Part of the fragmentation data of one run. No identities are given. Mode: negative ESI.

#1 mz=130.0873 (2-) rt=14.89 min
VS (> 70 %): 130.0874. W (≤ 10 %): 88.0402.

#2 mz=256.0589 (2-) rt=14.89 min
VS (> 70 %): 100.0404 108.9020 119.0348 219.8452 219.9832. S (30–70 %): 59.0133 101.0243. M (10–30 %): 71.0133 89.0242 237.9941. W (≤ 10 %): 52.5178 54.5543 58.4363 62.9878 65.0187 91.6860 92.9201 95.3819 96.8978 98.1197 100.5695 116.0938 133.9838 134.8938 139.2290 178.9097 222.4545 231.2633.

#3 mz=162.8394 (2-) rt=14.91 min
VS (> 70 %): 162.8391.

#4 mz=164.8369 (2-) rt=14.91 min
VS (> 70 %): 164.8363.

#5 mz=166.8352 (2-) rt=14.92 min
VS (> 70 %): 166.8349.

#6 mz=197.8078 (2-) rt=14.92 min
VS (> 70 %): 162.8392 197.8081. S (30–70 %): 160.8422. W (≤ 10 %): 72.9427.

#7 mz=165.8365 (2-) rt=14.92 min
VS (> 70 %): 165.8370. W (≤ 10 %): 79.9570 80.9649 102.0560 106.9809 124.0074.

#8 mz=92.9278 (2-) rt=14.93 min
VS (> 70 %): 92.9279. W (≤ 10 %): 98.2902.

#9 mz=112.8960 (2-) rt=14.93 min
VS (> 70 %): 112.8963. W (≤ 10 %): 52.3610 56.3715 56.6242 58.1254 59.0853 62.4549 65.9348 68.9952 69.0340 71.8240 76.1638 85.0295 98.1401 108.6252 116.8584.

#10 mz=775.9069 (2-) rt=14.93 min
VS (> 70 %): 290.0881. M (10–30 %): 113.0241 154.0511 536.5039. W (≤ 10 %): 112.0402 114.0559 126.0558 138.0559 142.0506 168.0668 170.0459 179.0562 184.4390 340.0897 368.7612 374.9334 466.2318 508.8874 516.1486 555.1954 681.2083 1152.2711 1245.4860 1329.2522.

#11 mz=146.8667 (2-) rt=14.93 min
VS (> 70 %): 146.8668. W (≤ 10 %): 131.8664.

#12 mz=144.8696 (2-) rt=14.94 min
VS (> 70 %): 144.8697. W (≤ 10 %): 72.9427 74.9398 83.0500 101.0607 129.8705.

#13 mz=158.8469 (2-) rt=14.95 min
VS (> 70 %): 158.8467. W (≤ 10 %): 159.8453.

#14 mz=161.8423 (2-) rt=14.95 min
VS (> 70 %): 161.8424. M (10–30 %): 162.8390.

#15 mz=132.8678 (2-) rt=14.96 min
VS (> 70 %): 132.8679.

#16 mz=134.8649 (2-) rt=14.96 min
VS (> 70 %): 134.8654.

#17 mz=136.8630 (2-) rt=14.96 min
VS (> 70 %): 136.8628. W (≤ 10 %): 93.0345.

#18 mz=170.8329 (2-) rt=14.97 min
VS (> 70 %): 170.8327. W (≤ 10 %): 128.9008.

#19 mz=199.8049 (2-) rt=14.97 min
VS (> 70 %): 162.8392 164.8362 199.8051. W (≤ 10 %): 74.9397.

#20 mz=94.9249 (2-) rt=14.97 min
VS (> 70 %): 94.9250.

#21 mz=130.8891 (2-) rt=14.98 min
VS (> 70 %): 130.8893. W (≤ 10 %): 87.0450 113.0244.

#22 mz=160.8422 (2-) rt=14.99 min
VS (> 70 %): 160.8422.

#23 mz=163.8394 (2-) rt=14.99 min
VS (> 70 %): 163.8397. W (≤ 10 %): 147.0452.

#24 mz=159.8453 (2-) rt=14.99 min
VS (> 70 %): 159.8452. S (30–70 %): 160.8421. W (≤ 10 %): 158.8562.

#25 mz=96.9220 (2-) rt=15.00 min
VS (> 70 %): 96.9221.

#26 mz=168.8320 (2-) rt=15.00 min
VS (> 70 %): 168.8319. W (≤ 10 %): 126.9036.

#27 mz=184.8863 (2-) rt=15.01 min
VS (> 70 %): 140.8967. M (10–30 %): 125.8732 184.8865. W (≤ 10 %): 59.0133.

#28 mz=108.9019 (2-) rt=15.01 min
VS (> 70 %): 83.0994 91.6342 108.9020. S (30–70 %): 56.4679 56.7432 60.4990 64.2827 64.8782 69.3945 69.4714 83.4635 84.5103 91.9062 92.6368 97.1451 117.5700.

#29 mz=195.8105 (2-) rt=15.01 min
VS (> 70 %): 160.8421. S (30–70 %): 195.8110. M (10–30 %): 70.9457. W (≤ 10 %): 72.9427 158.8451.

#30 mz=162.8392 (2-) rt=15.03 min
VS (> 70 %): 162.8392.

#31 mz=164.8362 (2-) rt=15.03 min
VS (> 70 %): 164.8361.

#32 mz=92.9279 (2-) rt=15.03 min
VS (> 70 %): 92.9279.

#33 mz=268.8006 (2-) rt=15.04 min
VS (> 70 %): 92.9279. S (30–70 %): 94.9250. W (≤ 10 %): 150.8867 152.8838.

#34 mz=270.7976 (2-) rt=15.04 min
VS (> 70 %): 94.9250. S (30–70 %): 92.9279. M (10–30 %): 96.9221. W (≤ 10 %): 152.8837 154.8808.

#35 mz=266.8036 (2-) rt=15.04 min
VS (> 70 %): 92.9279. W (≤ 10 %): 150.8867.

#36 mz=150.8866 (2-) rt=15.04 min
VS (> 70 %): 92.9279.

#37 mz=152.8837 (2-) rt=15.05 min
VS (> 70 %): 94.9250. S (30–70 %): 92.9279.

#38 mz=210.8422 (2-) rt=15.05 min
VS (> 70 %): 92.9279 94.9250.

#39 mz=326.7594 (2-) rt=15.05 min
VS (> 70 %): 92.9279. S (30–70 %): 94.9250. M (10–30 %): 150.8867 152.8837. W (≤ 10 %): 208.8451 210.8423.

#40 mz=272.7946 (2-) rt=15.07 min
VS (> 70 %): 94.9250. S (30–70 %): 96.9220. M (10–30 %): 92.9279. W (≤ 10 %): 152.8837 154.8808.

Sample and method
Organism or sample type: Mus musculus
Acquired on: Thermo Exactive Plus Orbitrap
Genotype: wild type
Treatment: cystine starvation plus LPS
Time: 9 h
Material: bone marrow-derived macrophages
Method: HILIC, negative mode
This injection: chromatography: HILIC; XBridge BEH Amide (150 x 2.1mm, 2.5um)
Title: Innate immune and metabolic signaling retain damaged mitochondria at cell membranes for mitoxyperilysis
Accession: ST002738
